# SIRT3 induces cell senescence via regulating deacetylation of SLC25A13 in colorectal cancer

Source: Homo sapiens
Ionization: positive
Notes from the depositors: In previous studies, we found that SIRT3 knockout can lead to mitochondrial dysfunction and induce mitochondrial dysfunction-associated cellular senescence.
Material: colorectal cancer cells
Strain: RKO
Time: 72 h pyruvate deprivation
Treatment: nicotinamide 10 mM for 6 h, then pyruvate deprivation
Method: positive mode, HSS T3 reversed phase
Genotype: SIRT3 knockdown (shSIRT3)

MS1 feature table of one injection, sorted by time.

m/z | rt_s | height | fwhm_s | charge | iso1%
190.0887 | 511 | 2.0e6 | 6 | 1 | 12
714.7224 | 511 | 1.8e6 | 10 | - | -
705.3860 | 511 | 1.1e6 | 7 | - | -
769.1463 | 511 | 9.5e5 | 8 | - | -
779.3320 | 511 | 9.5e5 | 7 | - | -
857.5656 | 511 | 8.5e5 | 8 | - | -
659.9756 | 511 | 7.0e5 | 9 | - | -
113.0595 | 511 | 5.7e5 | 21 | - | -
651.1254 | 511 | 5.1e5 | 14 | - | -
376.1152 | 511 | 5.0e5 | 6 | - | -
769.5111 | 511 | 4.3e5 | 9 | - | -
715.0560 | 511 | 4.1e5 | 8 | 1 | 55
110.5215 | 511 | 3.9e5 | 7 | - | -
195.0868 | 511 | 3.7e5 | 5 | - | -
939.9555 | 511 | 3.3e5 | 6 | - | -
714.6385 | 512 | 1.7e6 | 13 | - | -
134.9927 | 512 | 7.1e5 | 4 | - | -
857.2651 | 512 | 5.9e5 | 9 | - | -
474.2310 | 512 | 4.5e5 | 5 | - | -
845.8598 | 512 | 4.3e5 | 8 | - | -
129.1018 | 512 | 4.1e5 | 5 | - | -
375.1278 | 512 | 3.7e5 | 6 | - | -
857.0647 | 512 | 3.6e5 | 14 | - | -
273.0977 | 512 | 3.5e5 | 6 | - | -
612.6200 | 512 | 3.4e5 | 9 | - | -
440.1462 | 512 | 3.2e5 | 12 | - | -
214.1063 | 513 | 3.0e6 | 5 | 1 | 11
168.1011 | 513 | 8.0e5 | 5 | - | -
190.1065 | 513 | 7.3e5 | 5 | - | -
217.1061 | 513 | 6.2e5 | 7 | - | -
257.0981 | 513 | 5.0e5 | 4 | - | -
172.0960 | 513 | 4.4e5 | 21 | - | -
173.0801 | 513 | 3.8e5 | 8 | - | -
650.8173 | 513 | 3.3e5 | 21 | - | -
248.1116 | 513 | 3.1e5 | 5 | - | -
360.2109 | 513 | 3.0e5 | 10 | - | -
212.0907 | 514 | 1.4e6 | 4 | - | -
306.1465 | 514 | 8.6e5 | 7 | - | -
160.0419 | 514 | 8.3e5 | 5 | - | -
186.1116 | 514 | 3.4e5 | 10 | - | -
932.9337 | 514 | 2.9e5 | 5 | - | -
111.5216 | 515 | 4.5e5 | 17 | - | -
305.0784 | 515 | 3.1e5 | 4 | - | -
323.1042 | 516 | 8.7e5 | 5 | - | -
247.0734 | 516 | 6.7e5 | 6 | - | -
112.0755 | 517 | 1.7e6 | 6 | - | -
291.1322 | 517 | 9.6e5 | 5 | - | -
246.0781 | 517 | 9.5e5 | 5 | - | -
262.0730 | 517 | 3.4e5 | 4 | - | -
716.2227 | 517 | 3.2e5 | 11 | - | -
238.0705 | 518 | 2.6e6 | 5 | - | -
414.2463 | 518 | 3.6e5 | 4 | - | -
276.1249 | 519 | 3.3e6 | 5 | 1 | 14
382.0962 | 519 | 7.6e5 | 5 | - | -
162.0034 | 519 | 5.9e5 | 4 | - | -
502.1828 | 519 | 5.4e5 | 4 | - | -
438.2032 | 519 | 3.5e5 | 4 | - | -
517.1938 | 519 | 3.3e5 | 6 | - | -
341.1149 | 519 | 3.3e5 | 4 | - | -
252.1217 | 520 | 9.7e5 | 5 | - | -
243.1327 | 521 | 6.1e5 | 5 | - | -
991.1183 | 521 | 3.4e5 | 18 | - | -
991.2426 | 521 | 3.0e5 | 10 | - | -
199.9869 | 522 | 2.2e6 | 76 | - | -
102.0338 | 522 | 1.3e6 | 136 | - | -
210.0750 | 522 | 4.2e5 | 5 | - | -
231.0422 | 522 | 4.0e5 | 5 | - | -
991.0543 | 522 | 3.2e5 | 6 | - | -
464.2036 | 522 | 3.0e5 | 8 | - | -
349.1044 | 523 | 9.2e5 | 5 | - | -
608.3015 | 523 | 7.7e5 | 4 | 3 | 109
171.9921 | 524 | 1.8e6 | 80 | - | -
377.0992 | 524 | 1.3e6 | 5 | - | -
113.0959 | 524 | 4.1e5 | 6 | - | -
185.1064 | 525 | 1.2e6 | 4 | - | -
184.0989 | 525 | 7.2e5 | 4 | - | -
317.2053 | 525 | 3.4e5 | 7 | - | -
183.0908 | 525 | 3.1e5 | 4 | - | -
405.0073 | 525 | 3.0e5 | 63 | - | -
183.1847 | 526 | 4.7e5 | 4 | - | -
453.3410 | 527 | 2.2e6 | 4 | 1 | 25
170.1167 | 527 | 7.5e5 | 5 | - | -
303.1720 | 527 | 7.0e5 | 4 | - | -
188.1272 | 527 | 6.6e5 | 4 | - | -
227.1742 | 527 | 5.7e5 | 5 | - | -
105.0334 | 527 | 4.9e5 | 5 | - | -
142.1220 | 527 | 4.6e5 | 5 | - | -
475.3229 | 527 | 4.6e5 | 4 | - | -
314.0851 | 527 | 4.5e5 | 5 | - | -
786.1591 | 527 | 3.7e5 | 28 | - | -
126.0909 | 527 | 3.6e5 | 7 | - | -
933.0515 | 527 | 3.1e5 | 10 | - | -
167.0331 | 528 | 2.5e6 | 8 | 1 | 10
169.9765 | 528 | 2.2e6 | 107 | - | -
206.0472 | 528 | 8.9e5 | 5 | - | -
86.0061 | 528 | 4.0e5 | 6 | - | -
190.0489 | 528 | 3.9e5 | 9 | - | -
242.0646 | 529 | 8.1e5 | 5 | - | -
172.0054 | 529 | 6.7e5 | 5 | - | -
186.1480 | 529 | 3.9e5 | 5 | - | -
228.0854 | 529 | 3.8e5 | 5 | - | -
184.0596 | 530 | 4.6e6 | 6 | 1 | 7
160.0419 | 530 | 9.7e5 | 5 | - | -
439.0990 | 530 | 6.3e5 | 49 | 1 | 22
420.0391 | 530 | 6.3e5 | 42 | - | -
483.1521 | 530 | 5.8e5 | 7 | - | -
714.3877 | 530 | 3.9e5 | 13 | - | -
952.4022 | 530 | 3.6e5 | 10 | - | -
991.3043 | 530 | 3.6e5 | 26 | - | -
224.0728 | 531 | 9.5e5 | 5 | - | -
642.1862 | 531 | 8.5e5 | 5 | 1 | 39
348.0684 | 531 | 8.0e5 | 56 | - | -
322.5947 | 531 | 6.2e5 | 6 | 2 | 46
259.0733 | 531 | 5.6e5 | 4 | - | -
97.9914 | 531 | 4.5e5 | 116 | - | -
248.0574 | 532 | 3.4e6 | 5 | 1 | 9
263.0835 | 532 | 1.8e6 | 6 | 1 | 13
156.0647 | 532 | 1.1e6 | 6 | - | -
272.1300 | 532 | 6.9e5 | 5 | - | -
270.0392 | 532 | 6.2e5 | 5 | - | -
241.2023 | 532 | 6.0e5 | 4 | - | -
202.0523 | 532 | 3.4e5 | 4 | - | -
257.6226 | 533 | 9.3e5 | 4 | - | -
319.0941 | 533 | 5.5e5 | 5 | - | -
110.5216 | 533 | 5.3e5 | 17 | - | -
276.1124 | 533 | 3.5e5 | 7 | - | -
291.1145 | 534 | 8.2e5 | 5 | - | -
351.1894 | 535 | 3.8e5 | 5 | - | -
420.5411 | 535 | 3.0e5 | 48 | - | -
220.0627 | 536 | 9.5e5 | 5 | - | -
261.0348 | 537 | 1.4e6 | 5 | - | -
284.0547 | 537 | 6.3e5 | 5 | - | -
857.6644 | 537 | 3.0e5 | 10 | - | -
116.1067 | 538 | 6.7e5 | 7 | - | -
281.1134 | 539 | 3.2e5 | 10 | - | -
120.0553 | 540 | 5.1e5 | 5 | - | -
174.1117 | 541 | 1.0e6 | 6 | - | -
158.1168 | 541 | 4.8e5 | 8 | - | -
320.1698 | 541 | 3.1e5 | 4 | - | -
449.1499 | 542 | 4.6e6 | 4 | 1 | 18
233.0760 | 542 | 1.4e6 | 4 | - | -
110.5216 | 542 | 5.5e5 | 14 | - | -
204.1221 | 543 | 1.5e6 | 6 | - | -
472.1725 | 543 | 4.6e5 | 5 | - | -
228.1219 | 543 | 4.6e6 | 5 | 1 | 11
204.1043 | 543 | 1.1e6 | 5 | - | -
182.1167 | 543 | 1.0e6 | 6 | - | -
515.1668 | 543 | 6.8e5 | 7 | 1 | 24
200.1271 | 543 | 6.3e5 | 5 | - | -
768.9644 | 543 | 4.4e5 | 6 | - | -
277.0668 | 544 | 8.3e5 | 5 | - | -
186.1116 | 544 | 4.3e5 | 11 | - | -
174.1844 | 545 | 1.8e6 | 5 | - | -
130.1586 | 545 | 3.9e5 | 5 | - | -
189.6698 | 545 | 2.9e5 | 6 | - | -
287.2135 | 546 | 4.6e6 | 5 | 1 | 16
317.1876 | 546 | 1.8e6 | 5 | 1 | 15
396.1566 | 546 | 4.1e5 | 4 | - | -
210.0750 | 547 | 5.4e5 | 5 | - | -
262.2364 | 547 | 4.3e5 | 4 | - | -
339.6618 | 547 | 3.7e5 | 5 | - | -
220.0627 | 548 | 1.2e6 | 5 | - | -
172.1324 | 548 | 4.7e5 | 7 | - | -
287.6369 | 548 | 4.1e5 | 4 | - | -
234.2052 | 549 | 1.7e6 | 4 | - | -
262.1060 | 550 | 1.0e6 | 5 | - | -
227.1531 | 552 | 1.5e6 | 5 | - | -
123.0437 | 552 | 9.1e5 | 6 | - | -
779.2405 | 552 | 3.3e5 | 10 | - | -
208.0958 | 553 | 1.0e6 | 4 | - | -
321.1290 | 553 | 7.8e5 | 9 | - | -
110.5216 | 553 | 6.2e5 | 8 | - | -
256.0801 | 553 | 3.1e5 | 4 | - | -
111.0390 | 554 | 1.3e6 | 121 | - | -
299.1472 | 554 | 1.2e6 | 5 | - | -
331.1068 | 554 | 7.7e5 | 6 | - | -
135.0798 | 554 | 6.6e5 | 11 | - | -
352.1306 | 554 | 5.7e5 | 5 | - | -
251.1840 | 554 | 5.2e5 | 7 | - | -
344.2049 | 554 | 3.5e5 | 7 | - | -
273.1657 | 554 | 3.3e5 | 7 | - | -
165.0750 | 554 | 3.1e5 | 7 | - | -
244.0625 | 554 | 3.0e5 | 4 | - | -
238.1061 | 555 | 1.3e6 | 5 | - | -
212.0906 | 555 | 8.1e5 | 5 | - | -
287.1449 | 555 | 5.0e5 | 9 | - | -
265.1631 | 555 | 4.4e5 | 10 | - | -
454.1617 | 555 | 3.0e5 | 4 | - | -
714.8055 | 556 | 8.1e5 | 25 | - | -
194.0803 | 556 | 5.3e5 | 9 | - | -
360.1896 | 556 | 4.8e5 | 4 | - | -
315.6602 | 557 | 2.9e6 | 6 | 2 | 32
214.1062 | 557 | 5.2e5 | 5 | - | -
630.3131 | 557 | 3.4e5 | 4 | - | -
318.2985 | 557 | 2.9e5 | 6 | - | -
410.1357 | 558 | 1.1e6 | 6 | - | -
218.1376 | 558 | 1.0e6 | 5 | - | -
344.6627 | 558 | 6.1e5 | 7 | - | -
168.1011 | 558 | 5.8e5 | 5 | - | -
278.1008 | 558 | 2.9e5 | 4 | - | -
704.9669 | 559 | 3.2e5 | 16 | - | -
335.1040 | 560 | 1.9e6 | 9 | 1 | 20
345.2186 | 560 | 1.6e6 | 5 | - | -
173.1132 | 560 | 5.6e5 | 5 | - | -
448.2086 | 560 | 3.9e5 | 5 | - | -
427.1509 | 561 | 5.7e5 | 4 | - | -
307.0816 | 562 | 3.5e5 | 111 | - | -
114.1093 | 563 | 1.5e6 | 6 | - | -
402.2034 | 563 | 7.7e5 | 5 | - | -
227.2106 | 563 | 6.7e5 | 8 | - | -
455.1981 | 563 | 6.4e5 | 8 | 2 | 52
290.1404 | 563 | 6.3e5 | 5 | - | -
120.0441 | 563 | 4.1e5 | 4 | - | -
160.0418 | 564 | 2.1e6 | 7 | - | -
143.1028 | 564 | 1.4e6 | 6 | - | -
210.1841 | 564 | 7.7e5 | 6 | - | -
167.1032 | 564 | 6.5e5 | 7 | - | -
325.1197 | 564 | 4.2e5 | 7 | - | -
314.1766 | 564 | 3.9e5 | 4 | - | -
114.0370 | 564 | 3.9e5 | 8 | - | -
714.9730 | 564 | 3.7e5 | 16 | - | -
179.0628 | 565 | 3.1e6 | 5 | - | -
329.1875 | 565 | 3.8e5 | 4 | - | -
307.1093 | 565 | 3.2e5 | 5 | - | -
317.3144 | 566 | 8.7e5 | 6 | - | -
375.0964 | 566 | 8.6e5 | 9 | - | -
650.8941 | 566 | 3.6e5 | 12 | - | -
270.2162 | 567 | 5.9e5 | 4 | - | -
857.3630 | 567 | 4.5e5 | 19 | - | -
659.6667 | 567 | 4.3e5 | 26 | - | -
288.1574 | 567 | 3.9e5 | 6 | - | -
424.1510 | 567 | 3.8e5 | 4 | - | -
167.0120 | 567 | 3.4e5 | 35 | - | -
265.0681 | 568 | 1.7e6 | 6 | - | -
157.1328 | 568 | 7.4e5 | 4 | - | -
244.0835 | 568 | 6.5e5 | 4 | - | -
190.0326 | 568 | 5.7e5 | 5 | - | -
693.6886 | 569 | 2.0e6 | 5 | 3 | 127
450.1669 | 569 | 1.0e6 | 4 | - | -
171.1007 | 569 | 3.7e5 | 9 | - | -
952.5151 | 569 | 3.2e5 | 30 | - | -
110.5216 | 570 | 6.4e5 | 10 | - | -
128.1065 | 570 | 5.8e5 | 8 | - | -
1040.5322 | 570 | 3.8e5 | 5 | - | -
218.1199 | 573 | 5.0e5 | 7 | - | -
403.0902 | 573 | 4.5e5 | 7 | - | -
176.0697 | 573 | 4.5e5 | 5 | - | -
769.0551 | 573 | 2.9e5 | 32 | - | -
714.4720 | 575 | 3.0e5 | 10 | - | -
544.2295 | 576 | 8.9e5 | 5 | - | -
188.1999 | 576 | 6.9e5 | 4 | - | -
190.0704 | 576 | 4.3e5 | 4 | - | -
232.1684 | 577 | 1.2e6 | 5 | - | -
198.1479 | 577 | 6.6e5 | 5 | - | -
216.1584 | 577 | 4.6e5 | 5 | - | -
149.0226 | 578 | 4.3e6 | 6 | 1 | 9
181.0486 | 578 | 1.4e6 | 6 | - | -
111.0802 | 578 | 3.3e5 | 65 | - | -
217.1059 | 579 | 1.4e6 | 5 | - | -
239.0876 | 579 | 7.7e5 | 4 | - | -
173.0802 | 579 | 3.6e5 | 6 | - | -
199.0890 | 580 | 5.1e5 | 7 | - | -
576.2916 | 580 | 3.3e5 | 14 | - | -
163.1320 | 581 | 1.3e6 | 6 | - | -
185.1136 | 581 | 6.6e5 | 5 | - | -
687.6857 | 581 | 6.1e5 | 5 | 3 | 107
247.2390 | 581 | 4.1e5 | 4 | - | -
112.5193 | 581 | 3.0e5 | 33 | - | -
228.2311 | 581 | 2.9e5 | 5 | - | -
309.2253 | 582 | 7.7e5 | 8 | - | -
331.2073 | 582 | 4.5e5 | 6 | - | -
173.0846 | 582 | 3.3e5 | 4 | - | -
139.0172 | 583 | 4.0e5 | 44 | - | -
779.7873 | 583 | 3.0e5 | 16 | - | -
290.2672 | 584 | 2.1e6 | 5 | - | -
333.3091 | 584 | 6.3e5 | 5 | - | -
857.2649 | 584 | 3.9e5 | 18 | - | -
769.2382 | 584 | 3.3e5 | 15 | - | -
659.6674 | 584 | 3.2e5 | 9 | - | -
952.6263 | 584 | 3.1e5 | 24 | - | -
114.0731 | 585 | 1.9e6 | 72 | - | -
110.5215 | 585 | 7.0e5 | 14 | - | -
714.8885 | 585 | 6.1e5 | 6 | - | -
779.3319 | 585 | 3.8e5 | 10 | - | -
650.8939 | 585 | 3.1e5 | 15 | - | -
160.0416 | 585 | 3.1e5 | 5 | - | -
146.0593 | 586 | 1.2e6 | 6 | - | -
388.2242 | 586 | 8.0e5 | 8 | - | -
345.1864 | 586 | 3.8e5 | 10 | - | -
323.2046 | 586 | 3.2e5 | 10 | - | -
260.2206 | 586 | 3.0e5 | 7 | - | -
194.6159 | 587 | 6.4e5 | 8 | - | -
471.3042 | 587 | 5.0e5 | 4 | - | -
168.1011 | 587 | 4.5e5 | 10 | - | -
214.1062 | 587 | 3.2e5 | 8 | - | -
150.0907 | 587 | 3.0e5 | 4 | - | -
228.1219 | 588 | 2.0e6 | 5 | - | -
244.2258 | 588 | 1.9e6 | 5 | - | -
182.1167 | 588 | 1.8e6 | 5 | - | -
110.5215 | 589 | 6.6e5 | 5 | - | -
176.0698 | 589 | 3.8e5 | 7 | - | -
403.0902 | 591 | 5.1e5 | 10 | - | -
167.1058 | 592 | 3.7e5 | 7 | - | -
558.2449 | 593 | 2.2e6 | 5 | 1 | 26
211.1681 | 593 | 4.3e5 | 5 | - | -
604.3228 | 595 | 2.2e6 | 13 | 1 | 35
183.0772 | 595 | 1.5e6 | 5 | - | -
110.5216 | 595 | 8.6e5 | 11 | - | -
361.1407 | 595 | 7.2e5 | 6 | - | -
705.1351 | 595 | 5.4e5 | 18 | - | -
98.9842 | 596 | 1.4e6 | 128 | - | -
129.1269 | 596 | 5.4e5 | 7 | - | -
262.1059 | 597 | 1.9e6 | 5 | - | -
356.0648 | 597 | 1.3e6 | 18 | 1 | 14
216.1008 | 597 | 8.3e5 | 5 | - | -
260.2570 | 598 | 1.2e6 | 5 | - | -
302.1366 | 598 | 4.1e5 | 6 | - | -
302.3037 | 598 | 3.3e5 | 7 | - | -
273.1341 | 599 | 1.3e6 | 7 | 2 | 37
545.2610 | 599 | 5.2e5 | 6 | - | -
293.1035 | 599 | 5.2e5 | 5 | - | -
857.6645 | 599 | 3.2e5 | 10 | - | -
230.1738 | 600 | 1.1e6 | 5 | - | -
225.0139 | 600 | 7.9e5 | 5 | - | -
252.1556 | 600 | 4.8e5 | 5 | - | -
232.1354 | 600 | 4.3e5 | 10 | - | -
857.5645 | 600 | 3.5e5 | 14 | - | -
304.1434 | 600 | 3.2e5 | 6 | - | -
212.1634 | 601 | 1.3e6 | 5 | - | -
145.1217 | 601 | 4.8e5 | 6 | - | -
284.0547 | 602 | 2.1e6 | 8 | - | -
359.2342 | 602 | 1.9e6 | 9 | 1 | 23
180.1209 | 602 | 1.6e6 | 9 | 2 | 21
418.2599 | 602 | 5.8e5 | 14 | - | -
400.2494 | 602 | 4.2e5 | 6 | - | -
262.0729 | 603 | 5.2e6 | 8 | 1 | 11
372.7304 | 603 | 6.2e5 | 6 | - | -
193.1302 | 603 | 5.3e5 | 4 | - | -
705.3017 | 603 | 4.5e5 | 12 | - | -
89.0711 | 603 | 3.7e5 | 5 | - | -
705.2190 | 603 | 3.1e5 | 12 | - | -
257.2209 | 604 | 1.5e6 | 5 | - | -
779.8786 | 604 | 3.2e5 | 12 | - | -
269.1998 | 606 | 4.3e6 | 5 | 1 | 20
268.1920 | 606 | 7.2e5 | 5 | - | -
132.0762 | 606 | 3.1e5 | 45 | - | -
155.9927 | 606 | 2.9e5 | 29 | - | -
340.1558 | 607 | 1.9e6 | 5 | 1 | 17
195.1595 | 607 | 1.3e6 | 6 | - | -
372.1818 | 607 | 7.3e5 | 5 | - | -
117.9592 | 607 | 4.1e5 | 39 | - | -
334.2933 | 607 | 4.0e5 | 4 | - | -
425.1355 | 607 | 3.6e5 | 4 | - | -
345.3088 | 607 | 2.9e5 | 4 | - | -
779.7876 | 608 | 3.7e5 | 12 | - | -
395.1250 | 608 | 3.6e5 | 4 | - | -
198.1842 | 609 | 1.1e6 | 6 | - | -
238.1764 | 609 | 9.7e5 | 5 | - | -
181.1577 | 609 | 5.1e5 | 6 | - | -
163.1473 | 609 | 4.4e5 | 4 | - | -
271.2253 | 609 | 3.2e5 | 119 | - | -
384.2933 | 610 | 3.9e5 | 9 | - | -
367.2667 | 611 | 3.5e5 | 9 | - | -
460.3240 | 611 | 3.5e5 | 5 | - | -
108.5174 | 612 | 4.6e5 | 21 | - | -
332.2858 | 612 | 3.5e5 | 37 | - | -
256.2621 | 613 | 1.1e6 | 7 | - | -
779.3304 | 613 | 3.4e5 | 11 | - | -
275.2698 | 614 | 3.5e6 | 5 | - | -
296.2546 | 614 | 1.9e6 | 4 | - | -
178.0345 | 614 | 1.7e6 | 5 | - | -
583.5140 | 614 | 6.5e5 | 4 | - | -
212.2361 | 614 | 4.2e5 | 5 | - | -
81.0531 | 614 | 4.2e5 | 122 | - | -
88.0217 | 614 | 4.1e5 | 5 | - | -
354.9299 | 614 | 4.0e5 | 9 | - | -
260.1667 | 615 | 1.3e6 | 4 | - | -
528.2347 | 615 | 1.2e6 | 5 | - | -
378.3192 | 615 | 1.1e6 | 5 | - | -
301.2830 | 616 | 1.5e6 | 5 | - | -
99.5122 | 616 | 1.3e6 | 14 | - | -
714.6380 | 616 | 7.6e5 | 10 | - | -
466.1984 | 616 | 7.4e5 | 7 | - | -
120.0652 | 616 | 7.1e5 | 154 | - | -
334.2931 | 617 | 3.2e6 | 6 | 1 | 17
362.3242 | 617 | 2.0e6 | 6 | - | -
231.2443 | 617 | 3.3e5 | 4 | - | -
155.9921 | 617 | 4.3e5 | 22 | - | -
99.0137 | 617 | 4.1e5 | 18 | - | -
242.2463 | 617 | 4.0e5 | 7 | - | -
769.0539 | 617 | 2.9e5 | 17 | - | -
186.2207 | 618 | 4.2e6 | 5 | 1 | 11
182.1166 | 618 | 8.3e5 | 8 | - | -
96.8412 | 618 | 6.0e5 | 11 | - | -
624.3915 | 618 | 4.2e5 | 4 | - | -
839.4567 | 619 | 1.7e6 | 7 | - | -
316.2828 | 619 | 1.6e6 | 5 | 1 | 18
265.0957 | 619 | 1.5e6 | 6 | 1 | 19
839.6569 | 619 | 1.1e6 | 9 | - | -
1048.8182 | 619 | 1.1e6 | 7 | 2 | 88
